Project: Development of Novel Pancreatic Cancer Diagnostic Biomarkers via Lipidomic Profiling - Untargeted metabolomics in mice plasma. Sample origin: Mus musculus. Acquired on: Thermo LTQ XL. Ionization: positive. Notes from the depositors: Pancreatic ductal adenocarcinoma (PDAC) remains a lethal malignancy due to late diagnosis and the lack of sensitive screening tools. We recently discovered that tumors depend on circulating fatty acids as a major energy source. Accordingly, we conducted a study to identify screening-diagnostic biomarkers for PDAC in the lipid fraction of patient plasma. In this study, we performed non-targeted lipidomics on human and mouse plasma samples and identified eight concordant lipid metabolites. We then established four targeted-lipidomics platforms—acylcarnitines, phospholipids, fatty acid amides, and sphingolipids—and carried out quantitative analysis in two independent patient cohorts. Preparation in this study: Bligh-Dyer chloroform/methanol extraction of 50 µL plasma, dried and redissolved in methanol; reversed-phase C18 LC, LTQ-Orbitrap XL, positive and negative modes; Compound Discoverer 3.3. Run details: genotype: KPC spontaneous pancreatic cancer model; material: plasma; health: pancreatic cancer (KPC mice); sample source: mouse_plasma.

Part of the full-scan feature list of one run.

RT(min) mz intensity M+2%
10.12 536.573 4.9e6 -
10.12 601.546 1.7e6 -
10.14 259.201 1.4e6 -
10.26 279.158 1.7e6 -
10.31 494.527 9.4e5 -
10.37 391.282 1.1e6 -
10.38 259.189 1.4e6 -
10.40 259.281 9.6e5 -
10.64 383.814 1.2e6 -
10.65 104.106 7.5e5 -
10.80 149.022 1.2e6 -
10.80 578.621 6.9e5 -
10.95 461.354 7.6e5 -
11.05 104.106 7.1e5 -
11.15 115.014 5.2e5 -
11.21 104.106 6.1e5 -
11.41 115.014 5.3e5 -
11.68 369.350 1.4e6 -
11.73 719.571 7.2e5 -
11.73 115.014 5.5e5 -
11.82 629.577 1.3e6 -
12.10 522.558 1.1e6 -
12.10 544.540 6.4e5 -
12.11 365.301 9.5e5 -
12.25 171.098 4.5e5 -
12.58 83.046 4.8e5 -
12.80 83.046 6.5e5 -
12.80 171.098 4.9e5 -
12.98 83.046 6.1e5 -
13.10 282.174 5.5e5 -
13.15 393.295 6.6e5 -
13.36 533.524 9.5e6 -
13.44 369.349 5.0e6 -
13.44 695.571 3.2e6 -
13.71 281.171 3.8e6 -
14.11 414.267 4.7e5 -
14.19 370.353 5.2e5 -
14.19 393.296 8.2e5 -
14.20 171.098 4.9e5 -
14.21 282.174 5.6e5 -
14.34 83.046 7.3e5 -
14.41 158.963 5.7e5 -
14.46 171.098 4.4e5 -
14.49 83.046 5.3e5 -
14.68 83.046 7.1e5 -
14.70 158.963 5.6e5 -
14.71 302.143 1.5e6 -
14.71 309.202 9.7e5 -
14.80 301.140 8.3e6 -
14.80 413.264 2.1e6 -
14.97 365.301 1.0e6 -
15.03 83.046 5.5e5 -
15.52 369.350 6.0e6 -
15.52 671.571 4.9e6 -
15.81 209.051 1.3e6 -
16.02 561.555 1.6e6 -
16.50 83.046 5.4e5 -
16.60 83.046 5.3e5 -
16.67 282.174 5.8e5 -
16.67 414.266 4.4e5 -
16.94 414.267 5.0e5 -
16.99 393.296 7.1e5 -
16.99 171.098 6.4e5 -
17.04 115.014 7.9e5 -
17.13 185.092 1.5e6 -
17.15 143.045 1.2e6 -
17.24 195.035 7.5e5 -
17.36 466.532 7.2e5 -
17.36 288.288 3.7e5 -
17.55 226.950 3.4e6 -
17.55 362.925 6.0e5 -
17.55 171.098 3.7e5 -
17.56 158.963 2.3e6 -
17.56 90.976 1.2e6 -
17.56 294.937 6.8e5 -
17.56 134.117 5.5e5 -
17.56 118.122 4.9e5 -
17.58 83.046 1.1e6 -
17.63 220.933 5.4e5 -
17.63 288.920 4.7e5 -
17.73 129.039 9.1e5 -
17.73 274.974 5.3e5 -
17.74 145.016 7.0e6 -
17.74 205.074 6.0e6 -
17.74 189.096 3.6e6 -
17.74 161.065 9.6e5 -
17.74 177.042 8.0e5 -
17.74 191.022 7.3e5 -
17.74 163.027 5.4e5 -
17.74 191.072 4.9e5 -
17.74 116.985 4.7e5 -
17.79 185.092 3.9e5 -
17.80 143.045 3.3e5 -
17.92 149.022 3.9e5 -
18.06 171.098 2.2e5 -
18.36 177.042 2.4e5 -
18.38 195.035 3.3e5 -
18.48 115.274 2.5e5 -
18.48 149.116 2.4e5 -
18.49 149.040 3.5e5 -
18.57 177.042 2.6e5 -
18.62 191.022 2.7e5 -
18.71 191.022 2.3e5 -
18.88 149.022 6.0e5 -
18.92 171.098 3.1e5 -
19.00 115.267 3.3e5 -
19.20 149.035 5.1e5 -
19.26 149.023 6.2e5 -
19.39 149.033 5.9e5 -
19.72 205.085 3.2e5 -
19.79 302.143 2.6e5 -
